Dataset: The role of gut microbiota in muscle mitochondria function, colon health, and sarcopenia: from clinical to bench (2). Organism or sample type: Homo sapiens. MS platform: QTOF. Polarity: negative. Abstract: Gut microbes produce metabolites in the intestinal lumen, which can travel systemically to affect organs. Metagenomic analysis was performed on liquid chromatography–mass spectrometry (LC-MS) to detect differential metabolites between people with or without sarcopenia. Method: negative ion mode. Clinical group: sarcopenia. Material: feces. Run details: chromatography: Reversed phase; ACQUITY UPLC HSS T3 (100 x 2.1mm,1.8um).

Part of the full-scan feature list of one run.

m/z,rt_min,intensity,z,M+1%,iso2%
341.163,5.52,5.4e3,1,15,29
384.177,5.52,2.0e3,1,28,-
259.181,5.52,1.9e3,-,-,-
319.165,5.52,1.5e3,-,-,-
321.181,5.53,2.7e3,1,19,-
174.997,5.53,1.9e3,-,-,-
357.158,5.53,1.4e3,-,-,-
227.129,5.59,2.1e3,-,-,-
215.129,5.62,4.6e3,1,10,-
255.822,5.63,3.4e3,-,-,-
199.805,5.64,3.7e3,-,-,-
221.843,5.64,2.9e3,-,-,-
487.236,5.64,1.9e3,1,34,-
345.227,5.64,2.2e3,1,23,-
430.226,5.65,2.0e3,1,22,-
403.269,5.66,3.9e3,1,19,-
219.845,5.67,4.6e3,-,-,-
407.173,5.68,1.8e3,1,25,-
409.190,5.69,1.6e4,-,-,-
410.193,5.73,2.6e3,-,-,-
547.359,5.74,2.3e3,1,31,-
204.100,5.74,2.6e4,1,9,-
611.343,5.74,1.5e3,1,35,-
399.165,5.75,2.8e3,1,17,-
242.176,5.79,4.3e3,1,14,-
405.285,5.83,2.3e3,-,-,-
637.322,5.83,2.0e3,1,39,-
61.989,5.84,8.7e3,-,-,-
360.109,5.85,5.9e4,1,13,2
297.113,5.85,4.0e4,1,14,1
407.280,5.85,3.4e4,1,18,2
333.090,5.85,1.9e4,1,15,24
443.256,5.85,8.4e3,1,21,26
411.105,5.85,4.8e3,1,18,-
470.275,5.85,2.9e3,1,25,-
457.953,5.85,2.5e3,1,24,87
377.199,5.89,1.5e3,-,-,-
301.201,5.99,1.4e3,-,-,-
331.248,6.00,2.2e3,-,-,-
409.189,6.04,2.0e4,-,-,-
229.145,6.05,4.7e4,1,7,1
185.118,6.05,1.9e3,-,-,-
211.134,6.05,1.7e3,-,-,-
197.808,6.09,7.1e3,-,-,-
187.134,6.09,5.2e3,-,-,-
129.092,6.09,2.7e3,-,-,-
405.263,6.09,1.7e3,-,-,-
495.331,6.11,1.9e3,1,31,-
257.082,6.12,5.0e3,1,14,-
211.040,6.15,5.6e3,1,14,-
161.036,6.18,9.6e3,1,8,-
331.248,6.18,2.9e3,1,22,-
195.811,6.20,6.6e3,-,-,-
373.168,6.21,1.6e3,1,20,-
129.092,6.22,1.7e5,1,4,-
211.095,6.22,2.3e3,-,-,-
287.081,6.22,1.6e3,-,-,-
547.362,6.36,3.8e3,1,31,-
523.318,6.36,1.8e3,1,32,40
143.108,6.43,1.5e3,-,-,-
409.172,6.44,3.0e3,1,23,-
375.184,6.45,2.5e4,1,15,4
484.301,6.63,6.6e3,1,27,-
239.059,6.68,7.0e3,1,18,10
223.028,6.68,6.2e3,1,19,11
497.347,6.68,4.3e3,1,24,-
217.003,6.68,3.1e3,-,-,-
473.302,6.68,2.1e3,1,26,41
255.160,6.68,1.5e3,-,-,-
407.279,6.69,2.0e3,1,33,-
201.149,6.72,5.7e3,-,-,-
209.949,6.75,2.0e3,-,-,-
199.133,6.77,1.7e3,-,-,-
357.173,6.87,1.9e3,-,-,-
219.977,6.88,2.3e3,-,-,-
407.279,6.88,1.6e3,1,25,-
479.300,6.92,2.9e3,1,26,-
533.383,6.96,5.1e3,1,25,-
509.338,6.96,1.5e3,-,-,-
465.320,6.97,1.6e3,1,34,-
143.108,6.99,1.6e4,1,7,-
389.269,7.00,6.4e3,1,22,-
551.303,7.05,2.2e3,1,28,-
391.284,7.07,3.1e3,1,30,-
451.305,7.07,1.8e3,1,26,-
553.319,7.09,3.0e3,1,33,-
157.123,7.09,1.5e3,-,-,-
656.328,7.13,4.9e3,1,41,-
693.315,7.13,1.8e3,1,31,-
595.349,7.14,1.1e5,1,26,3
658.345,7.14,1.1e5,1,26,4
631.325,7.14,2.3e4,1,27,30
593.333,7.14,2.0e4,1,25,-
695.273,7.14,2.3e3,1,59,19
486.317,7.14,2.3e3,1,52,13
617.330,7.14,1.7e3,1,34,-
673.306,7.14,1.6e3,1,32,-
680.324,7.14,1.5e3,1,35,-
153.868,7.17,1.5e3,-,-,-
293.175,7.18,1.5e3,-,-,-
267.123,7.21,2.6e3,1,17,-
391.284,7.22,8.6e3,1,21,-
427.259,7.22,2.1e3,1,26,27
389.269,7.22,7.2e4,1,17,-
779.545,7.22,8.2e3,1,42,22
425.245,7.22,1.9e3,1,29,-
550.110,7.22,1.5e3,1,32,89
427.215,7.24,6.1e3,1,23,6
79.958,7.26,3.6e3,-,-,-
381.171,7.26,2.0e3,1,21,-
359.190,7.27,8.6e4,1,12,3
482.286,7.27,3.0e3,-,-,-
487.341,7.28,2.0e3,1,28,-
215.165,7.29,5.9e3,1,13,-
255.821,7.29,1.5e3,-,-,-
257.819,7.30,1.7e3,-,-,-
209.948,7.34,1.9e3,-,-,-
219.845,7.35,1.8e3,-,-,-
213.150,7.37,1.6e3,-,-,-
482.286,7.41,1.5e4,1,24,5
455.267,7.41,2.7e3,1,23,32
465.320,7.41,2.3e3,1,33,-
359.189,7.42,6.3e4,1,13,-
391.285,7.46,1.0e5,1,17,2
427.261,7.46,2.5e4,1,19,24
783.576,7.46,2.1e4,1,38,8
454.279,7.46,5.8e3,1,22,-
476.261,7.46,2.2e3,1,22,-
493.312,7.47,1.4e3,-,-,-
391.285,7.55,9.3e4,1,17,2
427.261,7.55,3.0e4,1,17,23
783.576,7.55,1.6e4,1,44,9
552.125,7.55,1.7e3,1,28,94
476.261,7.56,1.7e3,1,25,-
464.275,7.56,3.7e3,1,37,-
61.989,7.57,8.3e3,-,-,-
410.220,7.57,1.7e3,1,26,37
437.240,7.58,7.9e3,1,19,-
374.244,7.58,1.8e3,1,18,-
239.128,7.60,1.6e3,-,-,-
474.246,7.64,3.4e3,1,21,8
779.546,7.65,1.8e5,1,44,9
389.270,7.65,1.5e5,1,17,-
489.194,7.65,2.5e4,1,27,6
425.246,7.65,1.4e4,1,16,21
424.246,7.65,1.4e4,-,-,-
801.525,7.65,3.2e3,1,46,14
449.290,7.66,6.4e3,1,26,11
495.330,7.66,2.3e3,-,-,-
115.921,7.66,2.2e3,-,-,-
161.914,7.66,1.4e3,-,-,-
501.321,7.66,9.3e3,1,25,5
511.325,7.66,2.6e3,1,33,-
157.123,7.70,3.8e3,1,13,-
493.354,7.72,1.4e3,-,-,-
473.216,7.73,2.2e3,1,31,-
436.335,7.75,1.8e3,-,-,-
387.254,7.79,5.7e4,1,16,-
775.513,7.79,5.2e3,1,43,19
423.229,7.79,4.3e3,1,26,30
447.310,7.79,1.8e3,1,35,-
496.301,7.79,1.6e3,-,-,-
472.230,7.79,1.5e3,-,-,-
313.238,7.84,1.9e3,1,23,-
171.139,7.85,2.1e3,-,-,-
389.269,7.87,1.9e4,1,19,4
425.245,7.87,3.6e3,1,22,34
452.264,7.87,3.1e3,1,27,-
417.263,7.89,1.4e3,1,23,-
209.949,7.91,2.2e3,1,15,15
229.181,7.92,3.7e3,-,-,-
519.367,7.98,1.5e3,1,28,-
463.305,8.00,1.6e3,1,29,-
438.262,8.04,3.6e4,1,15,2
538.186,8.05,1.4e3,1,32,-
243.899,8.11,2.0e3,-,-,-
438.262,8.15,5.7e4,1,13,2
315.253,8.15,2.3e3,1,15,-
538.186,8.15,2.1e3,1,27,-
877.529,8.15,1.7e3,1,47,-
523.308,8.18,3.5e3,1,29,-
243.196,8.22,2.1e3,1,15,-
209.949,8.22,1.8e3,1,20,17
185.154,8.23,1.8e3,-,-,-
476.263,8.28,3.7e3,1,25,-
391.285,8.29,1.4e5,1,17,2
427.262,8.29,1.1e5,1,16,23
805.557,8.29,6.4e3,1,39,11
783.578,8.30,3.2e5,1,50,10
491.210,8.30,8.3e4,1,26,5
454.280,8.30,2.6e4,1,20,3
61.989,8.30,1.6e4,-,-,-
489.213,8.30,1.9e3,-,-,-
515.303,8.30,1.4e3,1,27,-
434.266,8.31,2.3e3,1,19,-
781.560,8.32,1.6e4,1,44,-
115.921,8.32,3.1e3,-,-,-
161.914,8.32,1.6e3,-,-,-
489.194,8.34,6.7e3,1,32,-
436.337,8.35,1.5e5,1,40,6
536.261,8.35,3.6e4,1,47,11
873.679,8.35,2.1e4,1,89,32
425.245,8.35,1.6e4,1,20,-
452.264,8.35,1.0e4,1,19,-
472.313,8.35,3.4e3,1,51,33
779.544,8.35,2.7e3,1,50,-
499.332,8.35,6.8e4,1,35,6
389.269,8.35,2.6e4,1,18,-
550.328,8.35,2.2e3,1,41,-
521.312,8.36,1.8e3,1,46,-
195.811,8.39,3.5e3,-,-,-
507.323,8.41,1.7e3,1,29,32
531.368,8.42,4.4e3,1,29,9
217.003,8.44,2.1e3,-,-,-
383.326,8.45,1.4e3,1,23,-
185.154,8.48,1.8e3,-,-,-
449.326,8.49,2.3e3,1,27,-
243.196,8.49,2.5e3,-,-,-
209.948,8.54,1.6e3,-,-,-
118.920,8.56,2.9e3,-,-,-
219.977,8.57,1.6e3,-,-,-
415.280,8.63,2.5e3,1,24,-
452.278,8.69,5.1e4,1,16,2
552.201,8.69,2.5e3,1,35,-
905.560,8.69,2.0e3,1,47,-
633.377,8.72,1.9e3,1,46,-
531.367,8.78,2.9e3,1,31,11
537.324,8.81,3.9e3,1,31,10
239.067,8.83,1.7e3,-,-,-
448.282,8.87,2.1e3,1,28,-
478.292,8.98,2.3e3,1,23,-
243.899,9.00,2.3e3,-,-,-
209.949,9.00,1.4e3,-,-,-
531.367,9.01,4.0e3,1,29,10
436.282,9.03,3.8e3,1,19,-
199.170,9.05,1.6e3,-,-,-
429.296,9.09,1.8e3,1,24,-
375.290,9.13,1.1e4,1,19,-
297.243,9.23,1.4e3,1,24,-
134.895,9.28,5.1e4,1,8,27
751.586,9.28,2.1e4,1,41,9
475.214,9.28,1.5e4,1,28,6
411.266,9.28,4.5e3,1,27,30
375.290,9.28,4.4e4,1,17,-
132.900,9.29,1.8e3,-,-,-
462.297,9.30,2.6e3,1,23,-
199.170,9.57,7.8e3,1,13,-
205.159,9.59,1.6e3,-,-,-
303.195,9.61,1.6e3,-,-,-
537.323,9.65,2.5e3,1,34,12
115.921,9.72,5.7e3,-,-,-
116.929,9.73,6.9e4,-,-,-
411.266,9.73,8.3e3,1,21,28
475.215,9.74,1.7e5,1,29,5
435.310,9.74,5.2e3,1,29,6
751.587,9.75,1.4e5,1,44,8
375.290,9.75,3.7e4,1,19,2
473.220,9.75,3.6e3,1,24,-
216.853,9.75,3.4e3,1,20,-
773.567,9.75,3.3e3,1,43,13
161.914,9.76,3.2e3,-,-,-
403.280,9.76,2.0e3,1,23,-
99.926,9.77,1.4e4,1,11,-
117.929,9.77,5.7e3,-,-,-
114.934,9.77,2.4e3,-,-,-
460.267,9.77,1.9e3,1,24,-
299.258,9.85,4.1e4,1,14,1
335.235,9.85,5.3e3,1,18,27
134.895,9.92,6.6e4,-,-,-
136.891,9.92,1.7e4,-,-,-
473.198,9.92,7.3e3,1,28,9
747.554,9.92,4.5e3,1,46,20
409.250,9.92,3.7e3,1,23,29
373.274,9.93,1.5e4,1,20,-
132.900,9.93,2.1e3,-,-,-
137.892,9.94,1.4e3,-,-,-
213.186,9.99,3.6e3,1,12,-
297.243,10.09,1.3e4,1,18,-
389.245,10.40,1.5e3,1,23,34
277.217,10.51,1.5e3,-,-,-
61.989,10.56,4.9e3,-,-,-
271.227,10.57,1.2e4,1,13,-
283.263,10.58,4.9e3,-,-,-
982.987,10.81,1.9e3,-,-,-
234.819,10.98,2.0e3,-,-,-
134.895,11.05,9.2e4,1,7,26
115.921,11.05,8.7e3,-,-,-
279.232,11.05,1.6e3,-,-,-
158.939,11.05,1.6e4,1,11,3
161.914,11.05,6.0e3,-,-,-
132.900,11.05,2.8e3,-,-,-
114.949,11.05,1.6e3,-,-,-
134.894,11.56,4.5e4,1,8,-
255.232,11.57,1.6e3,1,21,-
132.900,11.57,1.5e3,-,-,-
248.960,11.60,8.4e3,-,-,-
384.934,11.69,2.2e3,-,-,-
362.939,11.75,4.7e3,1,21,-
378.917,11.81,2.3e3,-,-,-
281.248,11.83,2.5e3,1,26,-
68.996,11.88,8.9e3,-,-,-
1034.990,11.92,7.4e4,-,-,-
154.973,11.92,6.3e3,-,-,-
498.914,11.94,2.7e3,-,-,-
112.986,11.96,1.1e5,-,-,-
1033.988,12.03,4.0e5,-,-,-
1035.990,12.03,6.6e3,-,-,-
113.989,12.03,1.8e3,-,-,-
116.929,12.08,9.8e4,-,-,-
158.939,12.08,2.1e4,1,9,-
99.926,12.08,1.4e4,1,9,-
117.929,12.08,7.6e3,-,-,-
146.966,12.08,3.2e3,-,-,-
114.934,12.08,2.7e3,-,-,-
118.927,12.08,1.8e3,-,-,-
114.949,12.08,1.8e3,-,-,-
143.991,12.08,3.7e3,-,-,-
61.989,12.08,2.6e3,-,-,-
194.989,12.09,2.3e3,-,-,-
141.017,12.10,1.3e5,1,2,-
417.321,12.10,3.3e4,1,16,3
59.015,12.10,1.8e4,-,-,-
305.023,12.10,1.6e4,1,6,-
387.025,12.10,1.4e4,-,-,-
223.020,12.10,8.6e3,-,-,-
469.027,12.10,5.9e3,-,-,-
551.031,12.10,3.8e3,-,-,-
281.248,12.11,2.3e3,1,19,-
118.919,12.12,3.3e4,-,-,-
393.276,12.13,3.2e3,1,21,25
283.028,12.13,2.7e3,-,-,-
102.924,12.13,1.8e3,-,-,-
299.005,12.13,3.4e3,-,-,-
201.025,12.14,2.7e4,1,13,10
343.036,12.14,1.0e4,1,31,24
441.016,12.14,1.6e3,1,24,-
359.014,12.15,1.8e4,1,19,12
517.002,12.15,4.7e3,1,27,18
377.986,12.15,1.5e3,-,-,-
501.025,12.15,1.4e3,1,49,-
378.983,12.16,3.8e3,1,19,17
220.995,12.16,2.0e3,-,-,-
217.003,12.17,1.7e5,1,3,1
374.992,12.17,6.3e4,1,7,9
532.980,12.17,1.6e4,1,11,10
690.968,12.17,4.4e3,1,17,12
456.994,12.17,2.9e3,1,15,-
614.982,12.17,2.8e3,1,14,19
173.013,12.18,7.7e3,1,7,-
392.964,12.18,5.9e3,1,14,38
410.936,12.18,2.9e3,1,12,80
550.952,12.18,2.7e3,1,20,44
234.975,12.18,1.5e4,1,6,34
980.013,12.23,2.1e3,1,22,-
194.928,12.30,4.2e3,-,-,-
219.977,12.31,2.7e3,-,-,-
192.958,12.32,2.9e3,-,-,-
143.868,12.33,1.5e3,-,-,-
153.868,12.36,2.5e3,-,-,-
155.865,12.36,1.6e3,-,-,-
164.837,12.37,4.4e3,-,-,-
136.892,12.37,1.5e3,-,-,-
197.808,12.37,3.6e4,-,-,-
199.805,12.37,1.5e4,-,-,-
162.839,12.37,1.4e4,-,-,-
134.894,12.37,4.4e3,-,-,-
201.802,12.37,2.2e3,-,-,-
116.929,12.38,1.3e5,-,-,-
195.811,12.38,2.9e4,-,-,-
99.926,12.38,1.8e4,1,9,3
114.934,12.38,3.9e3,-,-,-
117.929,12.39,1.0e4,-,-,-
118.927,12.39,2.8e3,-,-,-
209.949,12.42,5.9e3,1,14,14
243.899,12.42,2.9e3,-,-,-
225.926,12.42,2.2e3,-,-,-
197.903,12.42,1.7e3,-,-,-
257.819,12.44,2.5e3,-,-,-
255.822,12.45,2.5e3,-,-,-
217.003,12.47,2.9e3,-,-,-
219.977,12.47,2.0e3,-,-,-
219.850,12.57,3.2e3,-,-,-
141.868,12.58,2.0e3,-,-,-
221.849,12.59,2.6e3,-,-,-
254.949,12.69,1.9e3,-,-,-
194.928,12.71,7.2e3,-,-,-
81.954,12.72,1.5e3,-,-,-
79.958,12.72,3.7e4,-,-,-
254.856,12.72,2.2e3,-,-,-
330.842,12.72,2.1e3,-,-,-
216.909,12.73,4.0e3,-,-,-
232.874,12.73,3.1e3,-,-,-
96.961,12.74,8.6e5,-,-,-
98.957,12.74,2.3e4,-,-,-
97.960,12.74,3.9e3,-,-,-
292.895,12.75,2.3e3,-,-,-
151.887,12.75,1.6e3,-,-,-
167.882,12.77,1.6e3,-,-,-
247.839,12.80,4.0e3,1,15,-
